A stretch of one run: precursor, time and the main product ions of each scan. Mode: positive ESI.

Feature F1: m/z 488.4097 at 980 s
(137.0454,15) (281.1644,5) (485.3858,11) (486.3923,16) (488.4094,100)

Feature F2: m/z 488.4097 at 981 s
(124.0753,8) (137.0454,19) (173.1311,6) (236.2374,6) (281.1651,6) (458.3060,6) (485.3831,9) (486.3914,20) (488.4095,100)

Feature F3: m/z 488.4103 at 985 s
(124.0758,5) (135.1168,7) (137.0451,6) (228.1737,5) (424.2645,6) (458.3061,15) (485.3821,6) (486.3918,7) (488.4099,100)

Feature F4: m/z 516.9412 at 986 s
(143.0257,25) (144.0316,6) (145.0224,6) (171.0201,8) (173.1320,10) (179.0020,52) (180.9990,23) (206.9969,39) (208.9943,19) (242.9737,100) (243.9766,9) (244.9705,69) (245.9747,6) (246.9684,13) (272.9773,5) (286.1789,8) (457.9401,9) (516.9413,12)

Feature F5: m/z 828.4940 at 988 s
(168.0787,1) (184.0732,17) (784.5049,1) (826.4805,12) (828.4948,100)

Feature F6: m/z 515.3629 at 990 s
(143.0254,9) (144.0334,2) (171.0202,3) (179.0023,17) (180.9995,6) (206.9970,14) (208.9936,4) (242.1900,37) (242.9737,34) (243.1935,7) (243.9771,2) (244.9708,18) (271.1567,4) (286.1797,100) (287.1832,19) (288.1864,3) (513.3479,3) (515.3627,45)

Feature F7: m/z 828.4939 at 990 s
(168.0780,1) (184.0730,19) (185.0766,1) (784.5023,1) (826.4794,12) (828.4932,100)

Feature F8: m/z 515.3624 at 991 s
(143.0257,6) (171.0211,2) (179.0022,13) (180.9991,5) (192.1019,2) (206.9972,11) (208.9942,4) (227.1666,2) (242.1899,32) (242.9739,24) (243.1936,6) (243.9767,2) (244.9711,13) (271.1563,5) (286.1799,100) (287.1831,20) (513.3477,2) (515.3624,40)

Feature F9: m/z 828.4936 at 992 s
(124.9991,1) (168.0787,1) (184.0730,19) (185.0765,1) (784.5051,1) (826.4786,12) (828.4935,100)

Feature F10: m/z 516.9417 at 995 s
(143.0257,17) (179.0022,40) (180.9993,18) (206.9971,45) (208.9940,25) (242.1902,15) (242.9735,100) (243.9772,7) (244.9706,75) (246.9672,12) (286.1798,50) (287.1826,11) (487.3680,39) (488.3712,16) (514.3788,49) (514.9461,13) (515.3707,25) (516.9419,24)

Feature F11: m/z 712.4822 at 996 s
(135.1166,5) (184.0737,7) (668.4953,7) (669.4943,6) (710.4647,10) (712.4828,100)

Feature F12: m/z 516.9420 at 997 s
(143.0255,9) (179.0018,28) (180.9994,16) (206.9967,36) (208.9939,16) (242.1900,22) (242.9736,67) (243.9767,6) (244.9706,57) (246.9683,9) (286.1795,100) (287.1827,21) (487.3678,25) (488.3706,11) (514.3783,38) (514.9432,9) (515.3651,41) (516.9421,18)

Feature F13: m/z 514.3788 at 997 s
(137.0460,5) (143.0255,14) (171.0199,4) (179.0022,28) (180.9995,9) (192.1017,5) (206.9972,20) (208.9942,6) (242.1898,23) (242.9737,61) (243.1930,4) (244.9705,27) (286.1796,100) (287.1836,16) (380.3155,5) (487.3681,23) (488.3709,10) (514.3793,35)

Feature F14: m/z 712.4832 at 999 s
(135.1165,3) (184.0725,3) (668.4919,9) (669.4962,5) (709.4845,2) (710.4692,5) (712.4830,100)

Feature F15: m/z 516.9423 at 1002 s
(143.0259,14) (171.0209,8) (179.0021,43) (180.9992,22) (206.9969,56) (208.9939,22) (242.1904,8) (242.9736,100) (243.9774,6) (244.9707,78) (246.9680,14) (257.9504,6) (286.1799,58) (287.1830,12) (514.9446,13) (515.3253,7) (515.3633,26) (516.9417,27)

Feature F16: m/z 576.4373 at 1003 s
(273.1457,100) (274.1496,18) (299.1609,5) (325.2138,19) (326.2171,7) (421.3664,4) (435.3820,3) (573.4041,12) (573.4597,4) (574.4061,6) (576.4376,76)

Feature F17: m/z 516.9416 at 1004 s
(143.0255,16) (171.0203,8) (179.0021,40) (180.9996,20) (206.9971,56) (208.9940,28) (242.9736,100) (243.9768,8) (244.9707,79) (246.9674,14) (250.2527,8) (286.1795,28) (471.3707,7) (484.3784,12) (514.9451,11) (515.3260,6) (515.3631,11) (516.9416,30)

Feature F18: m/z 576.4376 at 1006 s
(135.1168,3) (244.1687,5) (273.1461,12) (299.1610,5) (358.2016,4) (404.4260,4) (421.3677,4) (435.3826,3) (573.4049,51) (574.4084,31) (576.4373,100)

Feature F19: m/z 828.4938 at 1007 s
(86.0966,2) (104.1075,1) (124.9995,3) (184.0728,100) (185.0766,4) (812.5800,7) (813.5825,3) (826.4803,3) (828.4938,45)

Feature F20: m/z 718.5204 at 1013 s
(103.0499,11) (149.0555,100) (184.0732,13) (238.2163,15) (256.2265,6) (266.2112,20) (274.2375,10) (284.2217,31) (285.2238,5) (302.2317,17) (501.3103,12) (552.4617,7) (570.4719,69) (571.4761,24) (572.4775,5) (682.4989,8) (700.5099,7) (718.5168,19)

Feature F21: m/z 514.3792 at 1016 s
(143.0251,21) (144.0320,5) (163.0856,13) (171.0210,8) (173.1316,5) (179.0025,36) (180.9991,16) (206.9970,36) (208.9937,11) (242.9735,100) (243.9773,5) (244.9705,48) (255.9504,6) (299.2115,21) (459.3737,7) (486.3853,6) (487.3704,8) (514.3784,42)

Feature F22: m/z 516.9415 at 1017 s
(143.0259,24) (144.0326,8) (163.0861,10) (171.0200,10) (179.0022,48) (180.9991,22) (206.9970,40) (208.9940,20) (242.9735,100) (243.9772,8) (244.9705,66) (246.9680,14) (299.2108,20) (487.3706,6) (514.3790,29) (515.3266,6) (515.3822,11) (516.9417,11)

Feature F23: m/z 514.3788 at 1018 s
(121.1019,6) (143.0255,21) (161.1326,6) (163.0868,8) (171.0210,8) (179.0023,49) (180.9993,15) (206.9973,37) (208.9946,12) (242.9737,100) (243.9772,5) (244.9710,56) (299.2121,14) (459.3732,7) (486.3844,8) (487.3710,10) (494.3263,10) (514.3799,41)

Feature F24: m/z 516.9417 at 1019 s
(143.0253,30) (144.0319,7) (171.0202,7) (179.0020,56) (180.9991,24) (206.9971,41) (208.9939,19) (242.9733,100) (243.9768,6) (244.9706,78) (245.9741,6) (246.9677,16) (299.2130,7) (428.2945,9) (514.3773,22) (514.9448,7) (515.3795,9) (516.9398,13)

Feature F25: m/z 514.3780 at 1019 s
(143.0255,19) (144.0322,6) (161.1309,5) (171.0206,8) (173.1315,5) (179.0019,44) (180.9987,13) (206.9972,36) (208.9942,10) (242.9739,100) (243.9775,6) (244.9705,46) (255.9505,5) (272.9768,5) (299.2122,5) (494.3246,12) (495.3279,5) (514.3796,27)

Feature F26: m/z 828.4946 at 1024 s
(125.0003,1) (184.0732,31) (185.0768,2) (784.5044,1) (812.5800,1) (825.5411,1) (825.5853,1) (826.4815,3) (828.4940,100)

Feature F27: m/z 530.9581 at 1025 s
(143.0260,12) (179.0020,48) (180.9995,22) (201.9948,20) (203.9921,18) (206.9973,47) (208.9950,25) (242.9739,100) (244.9715,82) (246.9672,16) (286.9928,33) (288.9906,26) (528.9607,12) (530.9579,25)

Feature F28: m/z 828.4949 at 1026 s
(86.0966,1) (125.0000,1) (184.0731,38) (185.0761,2) (784.5054,1) (795.4321,1) (812.5792,2) (813.5827,1) (826.4805,3) (826.5471,1) (828.4933,100)

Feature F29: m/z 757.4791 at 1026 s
(161.1324,6) (184.0731,89) (185.0760,6) (335.2119,17) (336.2171,6) (389.2209,14) (390.2245,4) (417.2535,6) (449.2793,5) (487.3315,9) (509.3163,8) (621.4048,40) (622.4083,18) (693.4274,5) (753.5247,6) (754.5302,4) (755.5032,4) (757.4786,100)

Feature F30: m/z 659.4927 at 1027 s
(278.1900,1) (412.2998,2) (413.3029,1) (444.3256,1) (491.3417,2) (492.3467,1) (497.3521,2) (498.3549,1) (509.3521,1) (523.3676,14) (524.3726,8) (525.3770,2) (625.4524,1) (627.4665,5) (628.4691,2) (629.4741,1) (657.4770,5) (659.4926,100)

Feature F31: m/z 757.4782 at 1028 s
(161.1326,6) (168.0782,5) (184.0732,100) (185.0762,7) (335.2120,16) (336.2171,6) (365.3046,4) (389.2213,11) (417.2539,6) (449.2817,5) (487.3329,5) (509.3155,9) (593.4106,4) (621.4053,38) (622.4084,16) (653.4329,5) (753.5253,4) (757.4786,94)

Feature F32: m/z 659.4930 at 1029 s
(412.2997,3) (413.3034,1) (444.3258,1) (479.3412,1) (491.3416,2) (492.3465,1) (497.3521,3) (498.3564,1) (509.3519,1) (511.3673,1) (523.3679,17) (524.3727,10) (525.3768,3) (627.4670,6) (628.4701,3) (629.4741,1) (657.4773,2) (659.4936,100)

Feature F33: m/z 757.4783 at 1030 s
(124.9997,3) (135.1168,3) (168.0773,4) (184.0730,100) (185.0768,6) (335.2113,4) (365.3058,5) (392.2918,3) (487.3325,3) (621.4053,7) (622.4095,4) (754.5172,3) (757.4775,18)

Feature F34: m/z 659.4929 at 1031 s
(412.2996,4) (413.3036,1) (444.3259,2) (479.3420,1) (491.3420,3) (492.3467,1) (493.3555,1) (497.3524,4) (498.3560,1) (509.3524,1) (511.3678,1) (523.3680,22) (524.3729,13) (525.3773,3) (627.4672,8) (628.4705,4) (629.4740,1) (659.4944,100)

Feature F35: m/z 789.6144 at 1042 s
(86.0972,3) (125.0000,5) (135.1165,5) (168.0783,4) (184.0730,100) (185.0764,10) (186.0772,3) (497.3102,2) (785.5884,4) (786.3947,1) (786.5104,2) (786.5902,5) (786.6317,4) (787.5989,8) (789.6135,26)

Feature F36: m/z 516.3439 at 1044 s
(143.0254,13) (144.0331,3) (145.0225,4) (171.0213,3) (179.0022,26) (180.9991,14) (206.9967,22) (208.9935,10) (242.9734,40) (243.9772,3) (244.9707,31) (246.9674,6) (254.1892,3) (484.3189,5) (500.4088,3) (514.3873,4) (514.4229,3) (516.3437,100)

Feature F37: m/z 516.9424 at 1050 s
(143.0256,24) (144.0324,7) (145.0226,7) (171.0201,9) (179.0020,51) (180.9991,28) (206.9970,40) (208.9941,22) (242.9738,100) (243.9784,8) (244.9711,73) (245.9738,6) (246.9676,14) (255.9510,6) (274.9737,5) (514.9456,6) (515.4196,15) (516.9421,16)

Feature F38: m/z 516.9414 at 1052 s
(143.0260,25) (144.0321,5) (145.0221,6) (171.0204,9) (179.0025,56) (180.0062,5) (180.9993,32) (206.9973,48) (208.0005,5) (208.9941,21) (242.9739,100) (243.9770,7) (244.9708,75) (245.9742,6) (246.9678,13) (514.9444,5) (515.4203,30) (516.9431,13)

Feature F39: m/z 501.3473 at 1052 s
(107.0861,3) (121.1008,3) (140.0700,3) (173.1313,5) (205.1216,3) (333.1964,3) (469.3214,3) (470.3616,3) (484.3781,3) (499.3314,7) (499.3664,5) (501.3473,100)

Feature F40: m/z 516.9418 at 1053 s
(143.0257,15) (144.0328,5) (171.0210,7) (179.0024,39) (180.9993,19) (206.9974,47) (208.9943,24) (242.9736,100) (243.1849,6) (243.9776,9) (244.9708,74) (245.9750,5) (246.9679,13) (255.9514,5) (287.2115,6) (514.9454,11) (515.4202,46) (516.9420,25)

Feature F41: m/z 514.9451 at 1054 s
(85.0287,7) (143.0257,11) (171.0208,5) (179.0022,31) (180.9986,11) (206.9970,42) (208.9942,12) (242.9739,100) (243.9782,8) (244.9708,45) (255.9522,5) (272.9782,6) (287.2120,9) (299.2112,6) (512.4646,13) (514.9446,16)

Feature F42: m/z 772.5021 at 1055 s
(124.9999,4) (135.1163,5) (168.0780,6) (184.0731,100) (185.0768,4) (286.1803,15) (308.1887,3) (439.3124,5) (454.3333,6) (455.3404,4) (483.3017,5) (498.3244,4) (499.3314,52) (500.3340,18) (501.3387,3) (756.4700,3) (770.4891,5) (772.5022,26)

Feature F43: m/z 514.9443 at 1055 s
(85.0288,6) (143.0259,10) (171.0207,8) (179.0023,38) (180.9993,15) (206.9974,49) (208.9944,15) (242.9744,100) (243.9781,9) (244.9711,46) (255.9509,6) (272.9780,5) (287.2122,5) (512.4656,15) (514.9448,13)

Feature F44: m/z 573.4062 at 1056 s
(135.1164,4) (163.0498,10) (369.2540,5) (571.3884,16) (573.4047,100)

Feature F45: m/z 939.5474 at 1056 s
(184.0740,3) (556.1951,100) (557.1979,48) (558.1965,22) (559.1986,5) (569.2028,7) (570.2064,3) (574.2058,9) (575.2091,4) (576.2083,2) (587.2139,4) (588.2136,2) (597.2010,3) (629.2241,63) (630.2266,32) (631.2254,15) (632.2273,4) (939.5471,53)

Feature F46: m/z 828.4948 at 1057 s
(86.0968,2) (125.0002,2) (184.0731,58) (185.0765,4) (186.0773,1) (808.5884,1) (824.5350,1) (824.6104,2) (825.5363,2) (825.6093,1) (826.4824,2) (826.5583,3) (828.4940,100)

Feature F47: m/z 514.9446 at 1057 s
(85.0288,10) (124.0754,5) (143.0258,13) (171.0208,6) (179.0024,40) (180.9995,13) (206.9972,52) (208.9948,15) (236.2369,5) (242.9740,100) (243.9771,7) (244.9711,50) (255.9515,5) (272.9792,5) (287.2102,5) (512.4642,14) (514.9451,14)

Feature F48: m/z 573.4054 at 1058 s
(135.1174,4) (571.3871,7) (573.4045,100)

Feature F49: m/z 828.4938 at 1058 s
(86.0965,2) (125.0005,2) (184.0732,67) (185.0769,4) (186.0793,1) (439.2830,1) (808.5834,1) (824.5411,1) (824.6101,2) (825.5378,1) (826.4824,2) (826.5751,6) (828.4943,100)

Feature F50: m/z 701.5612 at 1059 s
(135.1167,4) (184.0744,1) (539.3271,1) (698.5065,2) (699.5059,2) (701.5615,100)

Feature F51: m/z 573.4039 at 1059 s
(437.2782,3) (571.3913,3) (573.4047,100)

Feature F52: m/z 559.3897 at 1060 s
(485.3157,6) (516.3447,24) (517.3478,9) (556.4358,9) (557.4408,4) (559.3898,100)

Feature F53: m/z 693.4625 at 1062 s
(107.0855,3) (135.1168,10) (149.1326,3) (161.1322,3) (189.1274,11) (191.1425,8) (312.1825,4) (313.1897,4) (327.1697,14) (339.1699,17) (340.1732,4) (489.3115,3) (499.2951,8) (500.2987,3) (517.3055,100) (518.3089,35) (519.3125,7) (693.4619,68)

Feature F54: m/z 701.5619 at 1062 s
(135.1165,1) (698.5056,1) (699.5087,1) (701.5612,100)

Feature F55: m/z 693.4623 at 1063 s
(107.0856,4) (135.1168,13) (149.1325,4) (161.1322,3) (189.1271,13) (191.1427,7) (312.1825,4) (313.1902,5) (327.1701,16) (328.1742,4) (339.1700,17) (340.1736,4) (489.3108,3) (499.2951,10) (517.3057,100) (518.3091,35) (519.3126,6) (693.4617,61)

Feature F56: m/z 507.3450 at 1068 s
(447.3231,17) (507.3448,100)

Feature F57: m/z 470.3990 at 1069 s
(124.0760,6) (132.0820,7) (135.1167,5) (236.2383,6) (286.2532,10) (316.2639,21) (317.2671,6) (334.2740,11) (442.3103,11) (452.3898,7) (470.3991,100)

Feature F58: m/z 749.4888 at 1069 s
(135.1169,9) (184.0732,100) (231.0760,7) (367.2020,20) (368.2058,6) (457.3210,4) (469.1218,10) (476.3724,5) (503.3278,15) (504.3290,6) (581.3369,9) (582.3405,5) (717.4639,5) (746.5704,9) (747.4216,6) (747.4747,7) (747.5734,5) (749.4896,36)

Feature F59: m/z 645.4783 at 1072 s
(129.0546,1) (294.1850,1) (412.2996,1) (430.3107,3) (431.3146,1) (483.3376,2) (484.3404,1) (491.3433,1) (495.3361,1) (497.3543,1) (503.4463,4) (504.4492,1) (509.3527,16) (510.3575,8) (511.3620,2) (627.4679,2) (628.4707,1) (645.4778,100)

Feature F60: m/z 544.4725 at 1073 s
(408.3461,6) (544.4722,100)

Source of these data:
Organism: Dysidea (sponge)
Material: frozen sponge tissue
Method: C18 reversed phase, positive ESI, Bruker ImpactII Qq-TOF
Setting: Solomon Islands
Extract: dichloromethane-methanol (1:1)
Data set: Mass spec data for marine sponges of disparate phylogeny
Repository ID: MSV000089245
